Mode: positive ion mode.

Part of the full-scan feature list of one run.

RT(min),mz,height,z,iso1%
15.25,101.966,1.5e1,-,-
15.25,144.983,5.4e1,-,-
15.25,284.909,4.5e1,-,-
15.25,622.622,3.1e1,-,-
15.25,602.558,3.0e1,-,-
15.25,496.484,2.9e1,-,-
15.25,600.549,2.1e1,-,-
15.25,313.908,1.9e1,-,-
15.25,542.212,1.7e1,-,-
15.25,856.505,1.1e1,-,-
15.26,223.989,4.9e1,-,-
15.26,100.960,3.0e1,-,-
15.26,618.592,2.3e1,-,-
15.26,241.889,2.1e1,-,-
15.27,586.533,2.3e1,-,-
15.27,561.521,1.9e1,-,-
15.27,102.507,1.3e1,-,-
15.27,637.614,1.0e1,-,-
15.27,642.602,9.5e0,-,-
15.28,591.250,5.3e1,-,-
15.28,606.584,3.9e1,-,-
15.28,508.268,2.9e1,-,-
15.28,244.888,2.4e1,-,-
15.28,539.529,2.2e1,-,-
15.28,577.534,2.1e1,-,-
15.28,563.520,1.8e1,-,-
15.28,558.509,1.6e1,-,-
15.28,555.555,1.5e1,-,-
15.28,692.675,1.4e1,-,-
15.28,183.963,1.2e1,-,-
15.28,429.299,9.1e0,-,-
15.29,165.992,4.9e1,-,-
15.29,508.480,3.2e1,1,41
15.29,829.504,2.7e1,-,-
15.29,646.625,2.7e1,-,-
15.29,672.632,2.1e1,-,-
15.30,608.603,3.8e1,-,-
15.30,566.561,3.5e1,-,-
15.30,539.203,2.5e1,-,-
15.30,523.511,1.4e1,-,-
15.31,114.015,3.1e1,-,-
15.31,450.399,1.1e1,-,-
15.31,594.596,3.9e1,-,-
15.31,245.879,3.2e1,-,-
15.31,583.606,1.4e1,-,-
15.32,142.994,3.6e1,-,-
15.32,590.246,2.9e1,-,-
15.32,380.330,2.0e1,-,-
15.32,465.251,1.6e1,-,-
15.33,522.499,3.4e1,-,-
15.33,582.588,3.3e1,-,-
15.33,138.979,3.2e1,-,-
15.33,676.661,2.7e1,-,-
15.33,546.495,2.3e1,-,-
15.33,829.511,1.8e1,-,-
15.33,102.131,1.0e1,-,-
15.33,672.531,9.3e0,-,-
15.34,186.977,5.4e1,-,-
15.34,559.131,4.4e1,-,-
15.34,453.788,3.5e1,-,-
15.34,336.317,1.7e1,-,-
15.35,564.543,4.6e1,-,-
15.35,538.526,4.4e1,-,-
15.35,595.599,2.4e1,-,-
15.35,442.324,2.1e1,-,-
15.35,661.631,1.0e1,-,-
15.36,592.267,5.4e1,-,-
15.36,548.514,3.7e1,-,-
15.36,636.632,2.8e1,-,-
15.36,551.535,2.7e1,-,-
15.36,642.565,1.6e1,-,-
15.36,615.251,1.4e1,-,-
15.36,576.546,4.1e1,-,-
15.36,142.990,3.4e1,-,-
15.36,588.540,3.1e1,-,-
15.36,574.529,2.5e1,-,-
15.36,605.580,2.5e1,-,-
15.36,314.274,2.2e1,-,-
15.36,167.987,2.0e1,-,-
15.36,256.911,1.4e1,-,-
15.36,584.604,1.2e1,-,-
15.37,524.517,3.1e1,-,-
15.37,146.983,3.0e1,-,-
15.37,467.287,2.9e1,-,-
15.37,520.487,2.9e1,-,-
15.37,537.504,2.8e1,-,-
15.37,498.499,2.6e1,-,-
15.37,587.514,1.3e1,-,-
15.38,144.985,5.8e1,-,-
15.38,599.414,2.6e1,-,-
15.38,633.421,2.0e1,-,-
15.38,553.557,1.9e1,-,-
15.38,188.978,1.1e1,-,-
15.39,622.615,3.6e1,-,-
15.39,337.273,2.7e1,-,-
15.39,560.517,2.5e1,-,-
15.39,525.522,2.2e1,-,-
15.39,383.260,1.8e1,-,-
15.39,635.625,1.8e1,-,-
15.39,615.407,1.6e1,-,-
